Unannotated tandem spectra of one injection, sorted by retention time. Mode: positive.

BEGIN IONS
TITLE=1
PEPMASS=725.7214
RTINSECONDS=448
374.301 100
375.306 25
376.301 10
655.793 9
307.161 9
491.312 8
581.276 8
357.798 7
355.287 7
373.252 7
585.308 7
623.412 7
223.102 7
292.108 6
343.219 6
521.176 6
653.272 6
196.107 6
285.930 6
341.176 6
392.295 6
128.948 6
409.295 6
410.266 6
662.773 6
678.108 6
698.449 6
282.886 5
END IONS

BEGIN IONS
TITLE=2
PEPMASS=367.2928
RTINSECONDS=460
350.255 100
338.117 54
328.229 51
310.116 44
269.071 38
336.761 35
358.732 35
111.076 35
221.012 34
148.109 33
130.998 32
185.047 32
324.680 32
252.875 31
343.876 31
112.991 30
220.864 30
271.311 30
330.176 29
295.112 28
295.193 28
350.760 28
90.873 27
190.980 27
203.071 27
304.881 27
305.855 27
142.168 26
END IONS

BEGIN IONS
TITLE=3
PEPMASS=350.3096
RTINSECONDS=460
335.288 100
148.017 78
331.277 78
313.276 68
285.816 65
128.135 63
296.207 60
316.159 59
149.021 58
235.827 56
231.137 55
163.145 54
261.998 54
153.120 53
210.180 53
192.846 51
209.180 51
137.130 50
223.067 50
205.158 49
279.090 49
223.046 47
279.875 47
280.965 47
177.171 46
213.183 46
311.186 46
313.204 45
END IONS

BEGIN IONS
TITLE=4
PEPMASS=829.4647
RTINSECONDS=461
362.928 100
471.200 86
716.261 74
690.787 64
288.933 63
319.181 59
509.328 59
414.259 58
460.300 58
382.826 56
264.264 55
785.240 55
466.813 53
379.190 52
437.336 52
825.549 52
344.245 51
420.157 51
462.878 51
756.475 51
826.741 51
511.207 48
816.615 48
353.262 41
END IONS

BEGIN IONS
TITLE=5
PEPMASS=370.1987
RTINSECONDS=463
338.116 100
310.123 55
339.116 25
311.127 19
267.103 10
264.109 9
326.148 9
296.102 8
312.134 7
340.120 7
308.104 6
329.684 6
352.996 6
350.274 6
176.060 5
117.152 5
212.051 5
310.948 5
177.064 5
336.108 5
180.081 5
194.209 5
221.086 5
230.881 5
341.964 5
235.097 5
276.701 5
286.924 5
END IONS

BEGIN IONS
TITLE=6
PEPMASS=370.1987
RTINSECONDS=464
338.115 100
310.122 98
339.121 52
311.128 44
309.098 14
204.079 13
221.086 13
341.124 12
207.073 10
196.763 10
226.948 10
288.170 10
108.051 9
283.275 9
165.073 9
268.141 9
247.891 9
258.281 9
350.227 9
325.050 8
349.275 8
266.333 8
328.959 8
353.348 8
234.283 7
162.967 7
269.094 7
274.115 7
END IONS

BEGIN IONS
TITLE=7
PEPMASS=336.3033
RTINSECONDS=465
224.126 100
334.235 18
314.965 17
295.092 17
313.987 16
225.133 15
198.961 15
183.910 14
136.107 14
206.904 14
232.936 13
150.087 13
244.848 13
195.088 12
211.096 12
96.089 11
152.103 11
224.017 11
END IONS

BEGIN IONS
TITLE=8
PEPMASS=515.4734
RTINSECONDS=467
350.257 100
350.758 44
351.258 24
231.143 19
331.214 12
313.203 10
295.193 10
223.047 10
387.239 9
352.265 9
240.149 8
359.274 6
112.028 5
465.173 5
110.105 5
236.172 5
513.284 5
351.793 5
242.149 5
350.865 4
351.752 4
371.779 4
279.212 4
164.192 4
360.265 4
205.035 4
425.252 4
200.012 4
END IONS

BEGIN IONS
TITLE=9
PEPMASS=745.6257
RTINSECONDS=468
415.232 100
295.194 83
313.202 82
699.508 57
331.214 50
296.194 38
314.204 30
700.521 26
332.217 24
416.236 21
625.469 19
387.246 17
369.229 16
433.250 15
417.240 14
413.261 13
701.505 11
300.916 11
702.526 10
414.263 10
456.245 10
335.207 10
353.265 10
419.281 10
221.803 9
206.223 9
393.184 9
272.967 9
END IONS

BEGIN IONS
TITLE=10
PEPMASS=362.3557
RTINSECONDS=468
226.945 100
123.126 82
291.028 82
283.128 81
190.961 75
121.135 73
294.706 64
295.192 63
205.975 61
342.778 61
360.223 61
344.737 60
199.143 58
196.780 57
278.728 57
166.066 55
283.205 55
360.771 55
END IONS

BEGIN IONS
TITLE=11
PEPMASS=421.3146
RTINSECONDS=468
353.264 100
354.268 16
419.285 14
342.295 10
383.715 9
239.232 9
381.228 9
282.211 8
346.224 8
375.252 8
419.235 8
299.178 8
327.830 8
344.279 8
137.019 7
300.198 7
269.234 7
359.216 7
200.917 7
251.125 7
303.108 6
391.229 6
198.033 6
274.092 6
283.111 6
249.799 6
400.287 6
418.258 6
END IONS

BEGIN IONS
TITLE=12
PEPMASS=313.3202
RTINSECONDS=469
239.236 100
279.190 62
258.252 61
158.028 58
149.060 56
244.039 49
111.118 48
257.245 48
236.130 43
239.262 43
160.984 42
END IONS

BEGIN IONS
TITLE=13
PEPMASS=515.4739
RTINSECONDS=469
350.256 100
350.758 44
231.141 34
295.195 30
387.243 21
313.203 11
405.249 11
131.001 11
351.259 10
359.262 9
112.027 8
352.259 7
223.048 7
313.277 7
296.193 6
325.750 6
388.247 5
186.035 5
283.942 5
352.752 5
147.043 5
407.289 4
343.157 4
350.906 4
221.892 4
232.145 4
513.297 4
203.126 4
END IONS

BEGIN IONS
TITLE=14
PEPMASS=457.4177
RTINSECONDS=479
415.233 100
295.191 89
455.288 70
282.308 69
331.189 69
416.251 67
313.207 65
331.208 62
436.322 58
264.125 57
454.240 57
445.935 56
451.001 56
275.881 53
345.021 53
370.260 53
129.052 52
275.151 52
289.103 52
282.903 51
316.921 49
377.851 49
354.838 48
390.265 48
399.149 48
434.241 48
251.157 47
313.278 47
END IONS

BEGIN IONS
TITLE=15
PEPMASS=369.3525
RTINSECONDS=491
367.283 100
327.228 59
112.946 36
321.247 30
199.098 28
350.313 26
309.972 26
326.206 26
329.238 25
291.191 23
327.120 22
295.147 21
318.080 20
367.401 20
175.145 19
305.204 19
328.239 19
263.831 18
313.874 18
159.083 18
248.831 18
338.117 18
351.323 18
367.184 14
END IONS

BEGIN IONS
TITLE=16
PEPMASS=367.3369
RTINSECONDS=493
338.120 100
290.925 96
127.157 91
364.271 84
193.153 78
141.019 76
241.223 73
357.805 73
170.083 66
355.670 64
189.977 63
324.898 63
348.296 63
222.867 61
364.777 61
220.938 60
238.895 60
349.273 60
337.195 58
327.226 57
197.223 54
214.918 54
328.218 54
346.241 54
365.114 54
236.995 52
323.254 52
END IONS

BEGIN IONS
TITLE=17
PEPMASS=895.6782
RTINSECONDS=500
226.951 100
596.372 62
362.928 58
471.209 56
853.832 53
289.109 51
424.894 51
435.099 50
577.759 50
175.103 49
579.727 49
709.449 49
329.164 47
737.195 47
784.855 47
471.261 46
631.403 46
384.229 45
423.222 45
618.408 45
697.424 45
743.899 45
818.909 45
242.921 44
563.222 44
797.253 44
553.331 42
553.267 41
END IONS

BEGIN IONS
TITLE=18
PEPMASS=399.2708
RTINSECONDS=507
359.147 100
145.097 84
357.113 79
180.963 77
241.140 75
297.205 74
324.314 74
207.060 72
383.324 72
397.300 70
319.882 69
329.240 69
354.883 69
189.802 67
297.167 67
147.113 66
156.145 66
365.138 64
380.351 64
287.305 61
355.261 61
251.163 59
330.906 59
387.697 59
109.100 57
286.307 57
339.729 57
307.867 49
END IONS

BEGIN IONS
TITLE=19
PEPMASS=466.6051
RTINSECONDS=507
270.316 100
242.287 72
464.292 50
246.132 49
395.202 49
227.206 48
224.997 46
353.864 46
353.255 43
213.221 41
423.857 41
403.066 40
262.920 37
463.011 36
END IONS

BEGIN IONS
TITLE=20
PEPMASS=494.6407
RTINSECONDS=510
288.920 100
220.932 47
251.198 31
269.209 29
276.949 29
188.794 27
191.065 26
492.561 26
488.986 25
141.123 24
458.183 23
290.925 22
455.041 22
188.100 22
354.144 22
382.825 22
447.815 22
155.104 21
259.901 21
474.228 21
319.220 21
224.922 20
252.191 20
485.344 20
179.142 20
421.295 20
161.127 19
242.278 19
END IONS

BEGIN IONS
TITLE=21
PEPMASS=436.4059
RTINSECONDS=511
270.242 100
271.243 21
214.177 12
242.211 11
226.213 10
387.120 7
205.920 7
249.258 7
243.215 7
216.921 7
238.963 6
364.951 6
410.939 6
404.209 6
162.893 6
301.215 6
320.872 6
356.000 6
369.168 6
434.252 6
401.752 6
339.286 5
376.666 5
186.903 5
252.236 5
283.914 5
388.849 5
433.307 5
END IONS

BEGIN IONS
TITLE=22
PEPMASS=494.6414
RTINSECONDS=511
251.199 100
242.280 83
226.947 77
270.308 77
201.079 71
230.738 69
269.212 68
166.086 61
223.203 59
296.121 59
331.978 59
179.144 57
155.113 56
277.031 56
438.259 55
109.102 53
288.923 53
189.108 52
453.251 52
271.317 51
492.371 51
240.260 49
161.127 48
173.005 47
350.885 45
291.074 44
276.151 43
441.252 43
END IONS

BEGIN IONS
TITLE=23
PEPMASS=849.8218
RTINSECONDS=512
436.338 100
437.341 40
270.240 13
287.122 12
774.179 12
786.750 11
737.307 10
387.810 9
214.178 9
271.246 9
435.306 9
777.000 9
430.920 9
807.178 9
441.268 8
548.326 8
645.209 8
339.200 8
560.868 8
436.174 8
577.816 8
754.772 8
782.274 8
643.213 8
753.242 8
766.683 7
294.934 7
710.789 7
END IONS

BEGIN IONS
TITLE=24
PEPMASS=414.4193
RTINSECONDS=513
214.178 100
270.241 70
288.252 26
232.190 19
271.247 19
170.149 13
215.184 11
376.331 10
44.933 10
270.168 10
172.137 9
250.041 9
379.224 9
118.055 9
171.135 8
204.956 8
310.171 8
364.199 8
235.124 8
205.073 7
214.131 7
123.090 7
242.211 7
273.193 7
336.180 7
270.286 7
369.846 7
396.339 7
END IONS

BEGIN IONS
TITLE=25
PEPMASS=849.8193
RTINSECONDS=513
436.338 100
214.176 29
270.238 12
271.243 11
437.341 10
233.135 9
383.121 9
285.990 8
392.854 8
752.701 8
90.977 8
226.951 7
718.274 7
229.226 7
502.844 7
752.243 6
789.242 6
432.181 6
430.441 6
729.401 6
705.784 6
759.767 6
418.294 6
582.879 6
798.747 6
246.257 6
272.190 6
825.905 6
END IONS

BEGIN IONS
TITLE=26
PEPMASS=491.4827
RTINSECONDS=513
413.274 100
133.087 94
431.164 94
361.716 88
489.805 88
324.923 87
374.168 85
200.948 83
431.251 83
202.921 77
393.190 77
427.177 77
220.935 75
204.939 73
313.115 71
489.290 71
377.180 69
397.269 69
223.977 67
270.315 67
363.827 67
288.914 56
453.325 54
END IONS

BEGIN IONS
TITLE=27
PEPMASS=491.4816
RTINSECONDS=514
289.922 100
288.916 85
305.250 81
276.148 79
245.150 72
448.135 67
107.973 63
207.030 62
412.862 60
416.843 60
436.342 60
464.485 60
488.802 60
489.334 59
242.288 58
488.393 56
489.110 56
453.108 55
178.070 53
405.063 51
426.311 50
90.977 49
242.911 49
220.929 47
249.293 47
273.111 47
190.996 45
389.266 45
END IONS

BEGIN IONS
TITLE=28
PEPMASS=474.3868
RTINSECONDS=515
471.366 100
472.367 50
286.257 12
263.133 11
472.328 11
458.372 10
423.034 10
429.872 10
474.391 10
251.191 10
361.837 9
428.858 9
436.342 9
472.445 9
284.287 8
411.275 8
359.845 8
384.248 8
362.929 8
472.257 7
472.499 5
END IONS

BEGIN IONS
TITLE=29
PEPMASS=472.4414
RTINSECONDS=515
463.328 100
339.880 81
223.064 73
244.916 71
379.911 71
235.127 68
358.058 62
429.212 62
452.329 60
469.845 60
220.932 59
381.266 57
99.083 56
330.129 56
END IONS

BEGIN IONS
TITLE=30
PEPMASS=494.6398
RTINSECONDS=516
125.097 100
226.950 98
460.778 98
302.925 89
485.832 85
453.324 84
421.737 80
220.926 78
223.210 78
133.089 76
455.310 76
492.403 76
247.912 75
426.245 73
358.246 71
270.306 67
360.899 67
430.913 67
480.199 67
288.913 65
491.405 65
188.147 64
224.201 56
END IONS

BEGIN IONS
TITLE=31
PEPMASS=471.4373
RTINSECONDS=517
468.548 100
173.133 76
177.115 69
200.951 66
288.923 64
330.255 61
336.133 61
275.074 59
371.820 58
240.128 57
403.914 57
449.159 57
427.313 54
428.157 54
249.154 51
469.383 51
315.869 50
415.138 50
451.250 50
286.876 49
335.327 49
377.734 49
444.280 47
END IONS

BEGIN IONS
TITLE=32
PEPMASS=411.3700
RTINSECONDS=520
214.178 100
227.091 54
157.108 41
270.245 41
193.194 41
159.120 37
170.007 36
224.925 36
141.045 36
185.136 36
147.112 35
227.763 35
400.731 35
106.080 34
223.087 34
301.146 34
390.066 34
122.052 33
409.314 31
173.135 30
352.905 30
374.198 30
377.308 30
388.237 30
END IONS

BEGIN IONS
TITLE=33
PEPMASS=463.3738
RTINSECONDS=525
226.947 100
228.912 95
444.150 88
332.235 83
402.745 81
175.002 80
392.278 78
179.038 75
397.812 75
422.149 73
461.294 73
222.757 71
379.945 71
394.315 71
460.328 71
393.304 69
242.281 66
347.293 66
379.227 64
457.527 63
327.842 59
461.353 58
443.164 46
END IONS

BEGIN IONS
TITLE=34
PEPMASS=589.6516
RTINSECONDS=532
306.276 100
307.276 21
308.281 11
306.332 7
548.314 6
427.182 6
274.056 6
555.331 6
121.024 5
587.314 5
284.069 5
521.850 5
582.832 5
139.036 5
518.350 5
220.938 5
545.233 5
305.173 5
225.015 4
324.293 4
361.213 4
307.228 4
456.844 4
494.092 4
264.863 4
586.480 4
109.103 4
421.320 4
END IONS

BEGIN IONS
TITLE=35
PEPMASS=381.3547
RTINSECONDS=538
259.896 100
327.228 93
352.974 87
332.716 85
109.100 83
341.237 82
352.002 77
365.336 77
379.279 75
298.150 73
338.333 73
226.954 70
379.159 70
185.094 68
284.297 68
340.919 67
359.200 67
372.197 67
295.359 65
317.850 63
376.706 62
158.963 60
286.243 50
END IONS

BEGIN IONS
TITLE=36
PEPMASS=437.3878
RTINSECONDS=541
378.287 100
112.030 97
249.026 86
301.217 77
352.887 77
378.781 76
226.948 71
435.303 71
150.128 66
344.744 66
173.133 63
243.209 63
408.873 60
167.016 58
381.285 56
END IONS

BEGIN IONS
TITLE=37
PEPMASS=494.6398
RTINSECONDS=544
381.297 100
226.950 53
426.874 30
252.066 30
326.188 29
108.943 28
454.800 27
271.253 26
459.805 26
161.130 25
288.922 25
358.424 24
385.232 23
290.912 23
389.989 23
434.366 23
350.894 22
403.382 22
289.008 21
352.880 21
356.917 21
372.861 21
375.672 20
435.328 20
456.117 20
458.236 20
289.922 20
336.184 20
END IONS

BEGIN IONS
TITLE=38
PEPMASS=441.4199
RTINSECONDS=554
423.320 100
305.903 88
306.917 86
399.260 86
326.900 84
327.213 84
417.713 84
323.219 82
131.085 80
379.205 79
439.315 79
284.257 77
359.256 75
329.240 73
376.965 71
399.180 71
306.893 70
395.811 70
416.497 70
421.230 68
439.073 66
107.964 64
135.050 64
415.377 64
193.128 62
288.916 62
END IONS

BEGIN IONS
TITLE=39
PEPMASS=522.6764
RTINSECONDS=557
388.850 100
519.331 88
203.131 80
279.228 80
489.304 76
158.960 74
191.073 73
320.860 73
457.312 73
506.435 73
276.923 71
480.229 71
137.093 68
185.888 68
268.301 68
464.524 68
495.287 67
226.957 65
357.162 64
455.522 64
262.175 62
297.257 62
458.841 61
504.301 61
520.405 61
252.875 59
386.965 59
290.909 58
END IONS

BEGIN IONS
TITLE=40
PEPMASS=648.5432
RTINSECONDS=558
527.243 100
166.089 98
560.871 98
196.086 91
158.960 85
223.154 85
606.188 85
611.407 85
496.844 81
262.904 79
286.109 79
365.242 79
629.501 79
452.715 77
289.148 75
177.129 74
226.954 74
447.916 74
530.768 74
575.768 74
186.124 72
226.841 72
365.143 72
456.232 72
540.773 72
597.458 72
644.403 72
646.336 72
END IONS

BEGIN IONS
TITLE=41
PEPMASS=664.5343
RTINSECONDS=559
662.455 100
661.442 91
226.951 88
381.291 87
661.962 80
628.778 77
283.162 73
382.310 71
476.223 71
659.377 71
653.438 69
465.328 67
313.272 59
664.531 59
613.363 57
140.067 56
263.050 56
468.411 56
660.421 56
242.156 55
263.124 53
276.159 53
305.167 53
470.965 53
483.114 53
158.958 52
419.266 52
618.767 52
END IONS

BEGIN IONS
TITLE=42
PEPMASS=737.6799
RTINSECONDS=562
735.550 100
702.924 66
183.139 62
465.207 59
370.188 58
594.766 58
158.963 57
349.186 57
655.000 57
462.288 55
672.799 55
732.584 55
505.751 54
226.948 53
233.176 53
296.198 53
381.300 53
656.294 51
735.393 50
735.488 50
453.380 49
512.235 49
379.311 47
446.920 47
508.849 47
648.786 47
234.116 46
246.864 46
END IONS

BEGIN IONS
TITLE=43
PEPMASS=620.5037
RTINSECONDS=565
617.439 100
519.325 73
226.950 57
617.943 46
446.758 45
545.074 39
603.234 39
187.042 39
438.368 39
488.763 39
505.360 38
277.187 36
618.396 34
256.958 34
549.222 34
220.935 33
552.351 33
558.383 33
617.363 33
416.854 32
200.947 30
358.268 30
584.865 30
586.795 30
617.510 30
620.507 30
159.962 29
263.123 29
END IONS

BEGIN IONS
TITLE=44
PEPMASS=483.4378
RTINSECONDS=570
481.555 100
480.545 92
323.229 65
239.090 59
461.807 56
92.862 53
254.279 50
443.273 50
401.238 47
481.326 44
460.346 43
281.094 40
480.320 36
END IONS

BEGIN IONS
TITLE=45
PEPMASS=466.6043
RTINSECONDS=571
464.369 100
270.238 79
242.213 20
271.241 17
287.274 13
285.197 13
351.285 12
421.344 11
242.279 11
243.203 11
408.164 10
420.924 10
287.106 10
426.335 10
448.818 10
238.216 10
400.804 10
462.882 10
457.809 10
199.185 9
245.206 9
162.084 9
298.276 9
401.170 9
401.828 9
402.854 9
415.223 9
441.185 9
END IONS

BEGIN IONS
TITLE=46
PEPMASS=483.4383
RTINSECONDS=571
480.552 100
481.541 80
201.094 57
187.015 50
480.787 49
150.961 47
344.932 39
351.184 39
481.424 39
167.042 38
226.193 38
381.301 38
161.145 37
285.274 37
321.246 36
461.320 35
281.101 34
304.360 34
480.355 32
481.344 30
481.260 28
END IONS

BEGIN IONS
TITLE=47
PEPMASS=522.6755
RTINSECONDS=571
409.363 100
121.100 80
122.101 80
217.100 80
161.057 75
497.197 75
519.439 74
520.836 74
488.823 72
503.349 72
309.272 69
459.164 69
320.857 66
456.226 66
198.977 63
520.570 63
147.112 58
283.177 58
254.158 57
261.907 57
388.873 57
461.397 57
184.886 55
313.211 55
479.147 55
271.318 54
END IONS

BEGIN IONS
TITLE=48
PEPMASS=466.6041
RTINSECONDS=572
464.369 100
270.241 19
242.208 15
271.243 11
272.259 8
243.205 6
464.298 6
464.467 5
116.055 5
363.338 5
214.251 5
449.805 5
250.816 5
226.944 4
432.401 4
177.950 4
392.303 4
226.213 4
240.884 4
189.160 4
198.186 4
320.220 4
324.232 4
186.012 4
386.447 4
300.266 4
391.227 4
273.298 4
END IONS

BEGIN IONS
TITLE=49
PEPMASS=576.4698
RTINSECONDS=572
573.443 100
574.455 72
226.951 35
574.392 28
573.913 18
294.934 17
166.091 16
382.028 14
427.235 14
216.921 14
348.783 14
242.288 13
385.226 13
367.114 13
499.214 13
270.240 13
302.858 13
305.141 13
565.388 13
573.581 12
489.325 12
304.888 11
316.155 11
508.779 11
167.114 11
464.382 11
318.197 11
439.753 11
END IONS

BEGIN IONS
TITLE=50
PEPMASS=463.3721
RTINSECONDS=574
298.274 100
242.210 82
270.242 65
242.283 30
271.247 28
214.179 22
384.237 19
215.181 18
208.054 17
347.302 17
431.087 17
243.217 17
226.963 16
225.072 16
324.867 15
349.267 15
185.131 15
381.713 15
417.416 15
443.304 15
343.869 14
349.304 14
417.022 14
295.014 14
351.166 14
188.054 13
406.767 13
226.226 13
END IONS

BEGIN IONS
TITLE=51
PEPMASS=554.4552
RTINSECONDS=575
544.370 100
552.352 79
349.249 73
358.778 73
402.304 67
226.945 63
551.391 57
139.081 56
440.243 56
551.899 56
551.634 52
551.554 51
552.896 51
420.892 50
465.881 49
518.388 49
225.102 47
436.305 47
224.052 45
533.283 45
550.606 45
551.147 45
382.363 44
502.877 43
312.061 42
415.873 42
543.386 42
222.907 41
END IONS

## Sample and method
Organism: Cyanobacteria
Instrument: maXis
Preparation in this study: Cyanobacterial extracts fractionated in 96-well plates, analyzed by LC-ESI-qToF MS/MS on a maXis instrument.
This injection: method: LC-ESI-qToF MS/MS, maXis
Title: Cyanobacteria
